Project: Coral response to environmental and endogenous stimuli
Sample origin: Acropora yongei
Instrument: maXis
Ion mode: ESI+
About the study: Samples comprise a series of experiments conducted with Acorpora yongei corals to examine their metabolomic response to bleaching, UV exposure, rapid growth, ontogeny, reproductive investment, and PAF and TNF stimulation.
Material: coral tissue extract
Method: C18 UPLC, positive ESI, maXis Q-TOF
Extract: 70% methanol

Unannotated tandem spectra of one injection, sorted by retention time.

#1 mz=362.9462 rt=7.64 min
361.2360: 1000;
158.9648: 487;
317.1689: 444;
265.1416: 425;
305.1387: 394;
288.8522: 375;
193.0837: 350;
338.8903: 319;
220.1103: 300;
319.3808: 300;
361.1987: 275;
269.1099: 263;
226.9570: 256;
361.2743: 256;
247.8808: 237;
342.8882: 206;
201.1670: 181;
305.2430: 181;
300.8810: 175;
315.8553: 169;
317.1937: 169;
323.2229: 163

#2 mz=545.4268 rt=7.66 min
181.0860: 1000;
362.2168: 900;
220.0364: 886;
394.3131: 800;
420.2681: 800;
412.8512: 757;
169.1003: 729;
275.1902: 685;
398.0247: 571;
472.0575: 571;
324.8923: 557;
329.1570: 528;
415.7922: 528;
135.0033: 500;
342.8586: 500;
521.0969: 429;
485.3335: 414;
543.4054: 414

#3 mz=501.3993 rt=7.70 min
455.8596: 1000;
158.9646: 953;
325.8516: 953;
313.1630: 938;
238.9055: 877;
255.1373: 877;
460.3535: 877;
90.9768: 861;
332.2160: 861;
360.8517: 830;
499.3461: 830;
129.1013: 769;
174.0825: 754;
325.1658: 723;
297.9958: 707;
350.8878: 707;
429.3301: 692;
469.3816: 692;
499.3016: 692;
194.1365: 677;
414.2485: 661;
245.1877: 646

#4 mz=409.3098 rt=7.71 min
407.2774: 1000;
295.1502: 300;
296.1558: 170;
274.9037: 164;
209.0768: 148;
137.1021: 144;
325.1227: 130;
192.2444: 118;
167.0366: 114;
337.2298: 112;
393.2715: 110;
331.3134: 108;
206.9299: 106;
380.8443: 102;
281.1657: 100;
302.2157: 100;
276.9633: 96;
155.0373: 86;
140.9552: 82;
153.0514: 80;
364.2128: 80;
109.1022: 74

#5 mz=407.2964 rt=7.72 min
281.1683: 1000;
295.1542: 791;
109.0648: 452;
111.1154: 369;
282.1778: 357;
240.0790: 321;
296.1518: 321;
283.1683: 309;
141.9613: 304;
263.2112: 304;
291.9256: 304;
263.0788: 298;
220.9473: 292;
339.8518: 292;
149.0224: 286;
181.0812: 280;
302.8909: 268;
167.1113: 262;
169.0490: 262;
274.8775: 262;
335.1900: 244;
297.1479: 232

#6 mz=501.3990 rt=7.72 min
216.0755: 1000;
300.8853: 847;
317.1555: 729;
336.9251: 718;
217.0831: 623;
429.7015: 623;
168.9352: 577;
441.3012: 565;
228.1011: 553;
350.8507: 553;
441.2719: 530;
410.2563: 483;
226.9513: 471;
246.1892: 424;
282.9573: 424;
454.2847: 424;
462.2088: 424;
485.9884: 424;
357.1714: 412;
379.2538: 412;
417.8331: 412;
210.1113: 400

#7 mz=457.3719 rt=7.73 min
430.7996: 1000;
223.1031: 939;
260.9012: 908;
210.0622: 846;
155.0671: 816;
305.8839: 800;
324.8753: 800;
343.2171: 785;
261.1295: 754;
295.1068: 739;
455.1080: 739;
137.0999: 723;
170.9589: 723;
265.1035: 692;
277.2550: 692;
279.1903: 692;
385.8320: 692;
413.1476: 662;
251.1162: 647;
295.1922: 631;
313.1984: 631;
299.8402: 600

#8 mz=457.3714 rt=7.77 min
313.1984: 1000;
331.2089: 831;
109.0665: 792;
314.2056: 792;
333.1661: 753;
307.1476: 714;
397.2368: 701;
383.1614: 688;
226.9326: 675;
277.1447: 636;
295.1433: 636;
157.0880: 597;
395.1512: 585;
177.0116: 571;
364.8577: 571;
317.0339: 533;
369.2119: 533;
419.3056: 533;
253.1061: 519;
333.0716: 519;
194.1386: 507;
313.2747: 507

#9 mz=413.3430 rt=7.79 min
331.2253: 1000;
135.0612: 823;
313.2091: 823;
123.0391: 785;
149.1298: 772;
376.2591: 759;
243.1442: 709;
197.0811: 684;
295.1923: 671;
169.0202: 646;
135.1168: 633;
332.2177: 633;
357.1331: 633;
353.2062: 621;
101.0213: 595;
230.1492: 595;
310.8669: 570;
367.1923: 570;
296.1944: 557;
377.2248: 557;
189.0154: 544;
411.2357: 544

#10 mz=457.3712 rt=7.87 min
270.1329: 1000;
325.2585: 933;
135.0473: 916;
398.2395: 916;
326.9584: 900;
314.1317: 833;
276.9397: 783;
143.1062: 750;
204.9759: 750;
256.8979: 683;
313.2012: 683;
107.9637: 633;
372.2549: 600;
369.2615: 583;
222.0101: 567;
256.1583: 550;
167.0569: 517;
337.2000: 517;
159.1176: 466;
360.2388: 333

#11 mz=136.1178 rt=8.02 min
121.0867: 1000;
120.0818: 332;
106.0739: 224;
122.0925: 212;
124.0900: 130;
117.0626: 116;
93.0749: 114;
134.0965: 110;
107.0580: 108;
119.0738: 102;
92.0524: 98

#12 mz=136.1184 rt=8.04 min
121.0876: 1000;
120.0801: 500;
124.0744: 324;
134.0971: 183;
92.0504: 166;
103.0558: 141;
119.0845: 134;
122.0784: 127;
91.0450: 124;
106.0668: 115;
120.8392: 68;
106.0860: 66;
121.9597: 59

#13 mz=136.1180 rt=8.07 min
121.0886: 1000;
120.0798: 586;
106.0642: 480;
134.0978: 408;
122.0889: 342;
94.0635: 147;
107.0660: 147;
119.0730: 147;
117.0581: 128;
105.0554: 103

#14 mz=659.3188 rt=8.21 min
302.1324: 1000;
259.9470: 949;
259.1390: 915;
300.1638: 915;
332.9161: 915;
226.9540: 898;
549.2208: 847;
389.3146: 779;
475.0508: 779;
347.2621: 746;
405.8817: 746;
565.7894: 746;
340.1339: 695;
276.1059: 678;
321.9007: 678;
460.8314: 661;
487.7530: 661;
459.8962: 644;
647.1357: 644;
320.8839: 610;
353.9286: 610;
573.2365: 610

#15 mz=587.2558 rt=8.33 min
543.2394: 1000;
528.2162: 784;
527.2101: 638;
513.1892: 449;
483.2052: 379;
511.2138: 357;
509.1993: 351;
457.2203: 292;
560.2401: 287;
268.9402: 276;
469.1995: 276;
559.2372: 270;
313.2046: 254;
211.1043: 249;
483.2370: 249;
512.1927: 243;
302.2566: 238;
537.2206: 238;
226.9448: 232;
381.1270: 232;
482.2090: 232;
544.2503: 232

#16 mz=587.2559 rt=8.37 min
527.2023: 1000;
543.2358: 676;
512.2132: 620;
483.2140: 549;
484.2221: 479;
497.1964: 437;
544.2325: 437;
183.0810: 401;
482.2285: 401;
107.9685: 373;
470.8103: 373;
505.1939: 373;
514.2115: 373;
385.9182: 366;
405.2452: 359;
515.2410: 359;
426.8475: 345;
528.2149: 345;
455.2271: 331;
288.8869: 324;
235.1187: 317;
385.1758: 317

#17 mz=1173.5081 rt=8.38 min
587.2271: 1000;
588.2368: 478;
589.2388: 156;
1073.2635: 94;
1095.2427: 76;
1048.6373: 73;
335.2266: 68;
586.5606: 66;
590.9695: 66;
437.1804: 61;
1041.3804: 61;
1063.5903: 61;
587.3228: 60;
591.0856: 60;
294.9360: 57;
1064.8954: 55;
1109.3099: 55;
593.1389: 54;
947.8675: 54;
1054.8657: 53;
762.4858: 51;
362.9305: 48

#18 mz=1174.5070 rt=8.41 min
587.2285: 1000;
588.2317: 248;
955.1653: 153;
1014.6500: 126;
1098.7412: 126;
925.2159: 124;
226.9571: 122;
365.2121: 114;
541.2466: 109;
589.2620: 107;
1050.2991: 107;
590.2189: 88;
391.1704: 85;
587.4517: 83;
602.8275: 80;
469.1528: 73;
903.6233: 73;
589.6678: 58;
978.5503: 58;
311.0883: 49;
766.8928: 41;
687.9167: 39

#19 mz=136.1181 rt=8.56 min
121.0886: 1000;
120.0800: 500;
122.0906: 373;
106.0640: 339;
134.0959: 160;
107.0741: 145;
94.0583: 118;
118.0663: 113;
122.1155: 104;
83.0024: 102;
103.0515: 102;
94.0853: 86;
119.0582: 75;
123.0807: 61

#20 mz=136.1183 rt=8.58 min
121.0871: 1000;
120.0794: 516;
106.0639: 422;
134.0934: 223;
93.0670: 175;
107.0742: 148;
122.1157: 148;
122.0866: 124;
105.8605: 86;
119.0670: 81;
123.8570: 78;
129.9979: 62;
120.1334: 48

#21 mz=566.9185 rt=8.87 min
226.9490: 1000;
158.9628: 361;
159.0098: 179;
255.1116: 164;
235.1305: 143;
294.9425: 132;
490.9315: 130;
366.9050: 127;
262.9299: 125;
484.2518: 120;
564.4362: 117;
564.5781: 114;
227.9521: 112;
364.2390: 104;
385.8353: 104;
460.8527: 104;
431.1087: 101;
456.8666: 99;
523.2805: 88;
505.2644: 86;
253.1256: 75;
493.2714: 75

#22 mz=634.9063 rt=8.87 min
226.9501: 1000;
176.9748: 227;
294.9472: 201;
128.9542: 198;
311.1162: 192;
431.3030: 192;
296.9313: 179;
314.8943: 179;
350.1571: 179;
309.1291: 172;
267.2915: 169;
228.9461: 166;
279.1500: 156;
381.2867: 153;
266.8915: 146;
633.4058: 146;
227.9565: 140;
277.1021: 133;
354.9064: 133;
158.9619: 120;
391.3080: 120;
438.8456: 120

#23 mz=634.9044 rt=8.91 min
226.9511: 1000;
158.9636: 228;
301.1439: 124;
362.8692: 122;
632.4871: 122;
279.1567: 120;
307.1588: 120;
296.0336: 109;
295.1747: 104;
632.5771: 104;
140.9575: 102;
163.1395: 102;
252.9737: 102;
297.8787: 102;
294.9338: 100;
475.7929: 100;
311.1479: 98;
530.4297: 98;
228.9522: 96;
277.1817: 96;
295.1166: 94;
436.8468: 91

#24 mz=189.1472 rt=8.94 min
134.0969: 1000;
149.1167: 325;
171.1016: 219;
131.0621: 170;
103.0598: 164;
160.1082: 148;
135.1016: 141;
106.9034: 138;
150.1221: 138;
91.0525: 55

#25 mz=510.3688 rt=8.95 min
193.0754: 1000;
443.8750: 968;
158.9657: 871;
345.8797: 823;
373.1653: 823;
226.9520: 806;
307.9018: 775;
395.1792: 775;
223.0907: 742;
263.1298: 710;
306.8933: 710;
462.1092: 694;
472.4642: 694;
266.9855: 678;
439.1412: 678;
440.1469: 597;
387.2161: 565;
264.9310: 532;
372.9001: 532;
473.2821: 532;
288.9199: 468;
508.2567: 452

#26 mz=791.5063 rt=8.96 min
518.2799: 1000;
265.9590: 940;
417.1978: 723;
676.5062: 699;
538.8273: 651;
314.9895: 639;
216.9155: 615;
431.2284: 615;
226.9492: 603;
294.9284: 603;
388.8433: 590;
433.1564: 590;
716.7595: 590;
722.6164: 590;
451.2051: 578;
585.8893: 578;
592.8903: 530;
789.5598: 530;
90.9747: 518;
454.7844: 518;
520.8293: 494;
195.0662: 482

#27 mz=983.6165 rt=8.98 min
966.0578: 1000;
762.8194: 727;
624.8571: 701;
791.5115: 636;
979.4775: 610;
557.9019: 597;
642.8646: 532;
158.9596: 520;
745.7825: 506;
955.8168: 506;
508.9169: 468;
715.7798: 442;
885.4742: 442;
582.8704: 416;
364.9343: 351;
791.4683: 325;
484.8607: 299;
979.6831: 273;
362.9183: 234;
835.9323: 221

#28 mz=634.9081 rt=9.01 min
226.9512: 1000;
329.2376: 239;
362.9251: 223;
266.1834: 193;
295.8661: 185;
361.2865: 148;
255.1818: 143;
294.9501: 143;
90.9749: 134;
175.1476: 134;
292.1193: 134;
336.9922: 129;
213.1656: 127;
450.0103: 122;
337.0982: 120;
364.9005: 120;
631.4169: 117;
310.2641: 113;
341.2325: 110;
158.9598: 108;
263.1174: 108;
330.2419: 108

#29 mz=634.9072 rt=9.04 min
633.1482: 1000;
362.9284: 818;
226.9506: 729;
430.9056: 610;
329.2436: 530;
294.9414: 316;
550.8182: 188;
295.9393: 179;
337.2703: 169;
158.9625: 156;
320.8667: 150;
608.3775: 141;
268.2952: 137;
337.3069: 137;
333.2037: 134;
227.9494: 131;
294.8608: 128;
437.2637: 128;
533.2947: 128;
103.0096: 121;
530.8663: 118;
455.1974: 115

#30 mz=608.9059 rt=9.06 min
200.9510: 1000;
337.0724: 210;
313.1731: 193;
544.4739: 185;
238.9299: 182;
387.3185: 177;
606.4537: 168;
336.9701: 162;
411.2400: 157;
242.9396: 146;
242.9613: 146;
606.3851: 146;
209.1285: 140;
378.9162: 137;
267.9689: 132;
437.2089: 126;
249.1455: 123;
102.0944: 118;
362.3159: 118;
518.8877: 118;
437.3296: 115;
493.3998: 115

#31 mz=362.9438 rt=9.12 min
158.9629: 1000;
361.2482: 556;
226.9481: 533;
275.1211: 344;
90.9766: 300;
263.1718: 283;
160.9682: 267;
152.1415: 250;
222.7728: 244;
192.0261: 239;
300.8777: 228;
305.1214: 217;
302.1667: 206;
162.1900: 172;
361.1421: 156;
307.2247: 144;
168.1571: 128;
315.2084: 111

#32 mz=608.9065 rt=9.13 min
200.9528: 1000;
336.9311: 169;
263.1912: 129;
606.9089: 127;
571.3553: 123;
269.9726: 117;
488.8564: 115;
99.0784: 113;
265.1741: 111;
226.9473: 109;
382.2936: 109;
547.2958: 107;
268.9305: 105;
339.0003: 101;
132.9853: 99;
452.3556: 97;
423.1742: 95;
606.4229: 95;
279.1598: 93;
135.0057: 91;
269.9399: 87;
484.3346: 87

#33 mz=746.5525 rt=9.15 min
226.9502: 1000;
336.9243: 923;
200.9519: 656;
744.4840: 626;
373.3194: 519;
385.2413: 519;
161.0162: 466;
177.1310: 450;
197.9230: 450;
200.1016: 442;
158.9621: 427;
474.8381: 397;
473.0920: 381;
339.9943: 374;
744.4189: 374;
218.9251: 366;
658.8476: 366;
270.9710: 359;
133.0772: 336;
388.1687: 336;
685.4495: 328;
343.8916: 321

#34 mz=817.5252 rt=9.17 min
336.9223: 1000;
662.8379: 648;
146.9891: 583;
398.9030: 528;
404.9157: 509;
515.2469: 509;
597.3860: 509;
226.9481: 500;
202.9437: 491;
543.2750: 481;
592.8079: 481;
515.2849: 472;
777.8210: 472;
243.2062: 435;
815.5555: 435;
275.9007: 426;
547.0491: 426;
243.9393: 417;
270.9808: 417;
702.7411: 417;
757.5130: 417;
430.9243: 407

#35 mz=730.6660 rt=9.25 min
393.2975: 1000;
394.3025: 799;
395.3071: 201;
226.9522: 169;
174.9376: 126;
276.8649: 120;
158.9590: 112;
200.9537: 112;
527.1735: 110;
271.8871: 106;
319.1550: 106;
388.8531: 104;
634.9296: 102;
362.9352: 98;
341.2263: 96;
359.1008: 96;
294.9435: 94;
391.3570: 94;
393.2057: 94;
227.9575: 93;
320.8681: 93;
614.8413: 93

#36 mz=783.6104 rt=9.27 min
393.2966: 1000;
413.2668: 553;
394.3000: 212;
414.2745: 203;
226.9538: 109;
512.8267: 49;
312.0934: 48;
395.3119: 47;
209.0712: 46;
446.9079: 45;
514.9110: 40;
461.3961: 40;
396.2729: 39;
394.3907: 38;
294.1434: 36;
415.7812: 36;
215.1053: 36;
400.8141: 36;
412.2299: 35;
466.8542: 35;
463.8018: 34;
306.8976: 33

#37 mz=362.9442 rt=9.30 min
158.9636: 1000;
226.9482: 384;
90.9746: 255;
208.1075: 243;
122.9749: 235;
361.1644: 223;
307.2662: 211;
361.2386: 207;
226.9835: 203;
159.9646: 170;
232.0639: 162;
307.2139: 150;
226.1059: 142;
247.1073: 130;
230.0552: 126;
361.2022: 126;
320.8583: 113;
305.8585: 73

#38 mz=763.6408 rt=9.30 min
393.2955: 1000;
394.2936: 343;
510.9428: 143;
286.9070: 130;
200.9504: 124;
284.2970: 119;
285.9167: 119;
446.9113: 119;
129.9866: 115;
353.9691: 115;
556.8484: 113;
624.8759: 113;
134.9963: 111;
628.4031: 111;
413.2676: 109;
496.2985: 109;
373.3111: 107;
692.8148: 104;
158.9618: 100;
291.2041: 100;
352.8973: 100;
405.1875: 90

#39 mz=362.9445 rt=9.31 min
158.9635: 1000;
226.9502: 877;
361.2457: 277;
315.9543: 255;
216.9212: 247;
112.9583: 228;
121.0646: 210;
300.8879: 206;
361.2744: 202;
347.1801: 187;
119.0801: 172;
361.3274: 157;
318.1727: 154;
264.8759: 127;
247.8495: 64

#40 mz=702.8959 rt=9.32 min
226.9498: 1000;
362.9243: 223;
227.9551: 172;
294.9389: 129;
530.4473: 111;
325.1686: 110;
158.9621: 104;
393.3022: 104;
270.9839: 97;
226.7439: 94;
363.9191: 85;
365.0594: 85;
377.3444: 85;
430.9169: 83;
461.3479: 83;
591.2000: 83;
364.9416: 82;
700.6900: 82;
268.1542: 77;
557.4126: 77;
294.8701: 75;
296.9790: 73

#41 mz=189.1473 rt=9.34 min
134.0958: 1000;
148.1157: 401;
120.0813: 182;
149.1165: 179;
149.1664: 160;
172.1107: 160;
146.0930: 157;
159.0877: 97;
100.9534: 91;
135.0937: 88

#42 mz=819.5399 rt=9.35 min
158.9640: 1000;
570.8672: 876;
569.3276: 780;
101.0236: 647;
436.9143: 647;
226.9482: 638;
123.0835: 600;
270.9914: 581;
659.2068: 581;
682.8121: 571;
517.2941: 552;
156.9764: 543;
200.9499: 523;
294.9429: 523;
331.2051: 523;
816.6611: 505;
183.0632: 486;
352.9042: 486;
636.5741: 476;
817.2755: 466;
748.5423: 438;
150.9292: 428

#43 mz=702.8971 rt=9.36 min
226.9525: 1000;
362.9271: 498;
294.9404: 339;
158.9646: 318;
364.9732: 156;
283.1316: 145;
454.8196: 133;
634.8530: 133;
498.9332: 128;
495.1396: 123;
431.9242: 121;
631.1827: 121;
216.9249: 118;
269.2186: 114;
167.0034: 107;
264.9222: 107;
227.9561: 104;
416.8738: 104;
445.2318: 104;
242.9215: 100;
422.8358: 100;
341.1741: 97

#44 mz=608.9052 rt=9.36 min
200.9532: 1000;
226.9541: 334;
336.9294: 284;
221.1101: 188;
270.9819: 185;
157.1011: 176;
575.3887: 176;
432.8594: 173;
606.9107: 164;
235.1310: 158;
249.1334: 141;
254.2197: 138;
247.2053: 135;
255.1249: 135;
440.2486: 132;
378.9151: 126;
134.9992: 123;
253.8708: 123;
404.9286: 123;
443.9142: 120;
184.8880: 117;
402.8210: 117

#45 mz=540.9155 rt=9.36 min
200.9524: 1000;
135.0015: 293;
129.9894: 245;
539.3602: 219;
294.9429: 184;
124.1168: 177;
185.0856: 177;
296.1643: 168;
211.0905: 161;
310.9317: 155;
252.8793: 152;
498.3376: 148;
378.9169: 145;
201.9560: 142;
387.3114: 142;
181.0492: 139;
504.2908: 119;
213.1194: 116;
301.0685: 116;
367.1932: 97;
500.2187: 94;
336.9269: 90

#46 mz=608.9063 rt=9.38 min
200.9506: 1000;
158.9617: 217;
336.9344: 159;
139.0736: 129;
310.9297: 124;
270.9798: 122;
533.3400: 122;
295.1920: 116;
377.1983: 114;
226.9513: 109;
268.9407: 105;
404.9243: 105;
554.4761: 105;
576.4004: 105;
209.1113: 103;
349.2270: 103;
135.0082: 92;
238.1616: 92;
271.0860: 88;
335.2627: 88;
223.0822: 86;
276.9268: 84

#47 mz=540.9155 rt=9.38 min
200.9546: 1000;
267.1259: 389;
107.9660: 276;
344.1430: 218;
253.1037: 215;
332.8765: 208;
178.1339: 198;
309.1608: 174;
380.2502: 167;
149.0595: 164;
289.9091: 164;
270.9845: 154;
216.1339: 150;
495.3116: 147;
297.0620: 133;
461.2335: 133;
184.8931: 126;
537.3277: 126;
135.0020: 123;
279.1170: 123;
226.9452: 116;
337.1055: 113

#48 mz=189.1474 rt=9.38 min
134.0951: 1000;
150.1232: 241;
149.1180: 239;
159.0953: 187;
158.0903: 160;
160.1161: 158;
136.1042: 150;
125.0719: 135;
172.1161: 121;
174.1245: 118;
119.0695: 54

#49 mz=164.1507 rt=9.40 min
135.1035: 1000;
134.0961: 599;
149.1169: 284;
148.1104: 257;
146.0931: 187;
115.0516: 156;
136.1046: 150;
121.0878: 125;
144.0747: 125;
105.0495: 121;
120.0837: 115;
120.1033: 105;
93.0730: 103;
107.0683: 97;
125.0742: 95;
150.1151: 89;
133.0705: 78;
133.0889: 78;
160.0910: 72;
148.9843: 35

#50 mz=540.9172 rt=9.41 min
200.9515: 1000;
181.0838: 222;
231.0985: 195;
310.9271: 192;
457.3310: 183;
237.1032: 180;
539.3106: 168;
242.9243: 156;
340.8981: 156;
409.2329: 156;
158.9648: 147;
399.2974: 144;
226.9523: 138;
135.0013: 129;
335.2191: 120;
538.5834: 120;
305.2159: 117;
539.2441: 117;
196.0991: 114;
221.1129: 108;
321.2266: 108;
539.3966: 102

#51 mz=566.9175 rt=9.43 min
226.9505: 1000;
158.9637: 790;
496.3170: 117;
504.3477: 115;
278.1467: 105;
289.2010: 105;
362.9107: 103;
224.9406: 101;
518.1351: 95;
200.9584: 93;
369.9088: 93;
283.1477: 91;
294.9334: 86;
235.1274: 84;
264.9345: 82;
564.8807: 78;
464.3498: 74;
435.2508: 70;
409.9856: 68;
531.4751: 68;
563.3633: 66;
279.1666: 64

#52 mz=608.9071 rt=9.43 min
200.9511: 1000;
226.9584: 203;
202.9920: 195;
337.9387: 179;
329.2477: 168;
437.1753: 161;
268.9437: 155;
282.2810: 153;
158.9596: 150;
240.9027: 147;
249.1517: 132;
233.1115: 129;
370.1538: 126;
404.9273: 126;
320.8731: 118;
298.9134: 116;
577.3749: 116;
270.8466: 108;
380.9370: 108;
381.9826: 108;
315.9016: 103;
425.1993: 103

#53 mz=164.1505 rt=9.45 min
134.0947: 1000;
135.1028: 892;
120.0808: 331;
149.1210: 229;
121.0845: 189;
148.1127: 157;
150.1228: 134;
137.1109: 123;
122.0893: 110;
107.0740: 108;
106.0658: 95;
147.1064: 73;
105.0655: 68;
146.0951: 65;
136.1065: 63;
147.0914: 61;
162.1164: 58;
108.0732: 32;
135.1790: 31

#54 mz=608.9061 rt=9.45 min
200.9527: 1000;
226.9529: 200;
336.9202: 180;
235.1361: 176;
477.2690: 131;
476.8734: 102;
135.0009: 100;
203.0997: 100;
216.9181: 100;
404.9192: 100;
245.1496: 96;
361.1266: 96;
439.2159: 96;
136.0063: 90;
605.4578: 86;
305.1523: 82;
270.9736: 78;
337.1301: 78;
276.8665: 76;
449.8190: 76;
606.3887: 76;
511.1363: 74

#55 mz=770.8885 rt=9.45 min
226.9501: 1000;
294.9366: 539;
158.9619: 363;
362.9245: 322;
430.9123: 312;
227.9552: 222;
767.4863: 175;
413.2650: 170;
439.2243: 165;
755.4758: 155;
270.9903: 147;
472.9917: 144;
289.2039: 139;
619.5195: 134;
633.8228: 134;
291.9144: 126;
431.7652: 126;
756.5483: 126;
516.8349: 124;
363.3538: 119;
195.1688: 113;
200.9468: 113

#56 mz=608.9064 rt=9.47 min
200.9522: 1000;
158.9601: 266;
336.9240: 214;
135.0015: 145;
584.8848: 135;
374.1554: 133;
393.3036: 133;
413.2735: 133;
239.1305: 130;
379.9172: 130;
252.8730: 128;
337.2047: 128;
389.2606: 126;
252.1014: 123;
404.9130: 123;
498.7911: 123;
391.2972: 116;
455.2486: 116;
235.1250: 108;
270.9778: 108;
605.8965: 108;
202.9897: 106

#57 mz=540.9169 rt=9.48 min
200.9523: 1000;
226.9533: 237;
265.1750: 186;
325.1699: 154;
317.9041: 151;
421.3599: 146;
323.0667: 143;
362.3319: 137;
458.1790: 137;
539.2957: 137;
270.9849: 131;
158.9612: 123;
296.0275: 123;
469.3047: 123;
465.1834: 117;
362.8468: 114;
481.2890: 111;
201.1904: 103;
505.3821: 103;
181.0841: 97;
201.9561: 91;
478.2543: 89

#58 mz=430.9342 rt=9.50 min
158.9637: 1000;
226.9486: 170;
228.9503: 148;
158.8448: 146;
90.9770: 119;
227.8732: 117;
428.1855: 112;
312.2944: 109;
156.9442: 107;
359.2589: 107;
429.2973: 104;
428.4286: 95;
135.1034: 90;
355.2640: 80;
274.1295: 75;
429.1985: 70;
160.0335: 68;
426.1700: 61;
305.1645: 53;
321.2737: 46

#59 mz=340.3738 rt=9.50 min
135.0025: 1000;
158.1883: 951;
298.3058: 731;
138.1227: 695;
271.3160: 549;
200.1981: 500;
202.9219: 500;
277.1827: 500;
130.1212: 487;
323.1242: 487;
305.0845: 475;
323.1743: 329;
139.9579: 219

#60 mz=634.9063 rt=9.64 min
226.9514: 1000;
294.9378: 200;
158.9606: 181;
430.9277: 128;
362.9298: 109;
227.9539: 101;
125.0208: 79;
193.2060: 70;
574.4817: 66;
354.9970: 60;
278.2202: 59;
633.4058: 59;
320.2252: 58;
434.8614: 56;
159.9626: 53;
393.2598: 53;
427.0735: 53;
231.1864: 50;
366.8918: 49;
464.7667: 49;
555.8083: 49;
277.1026: 47
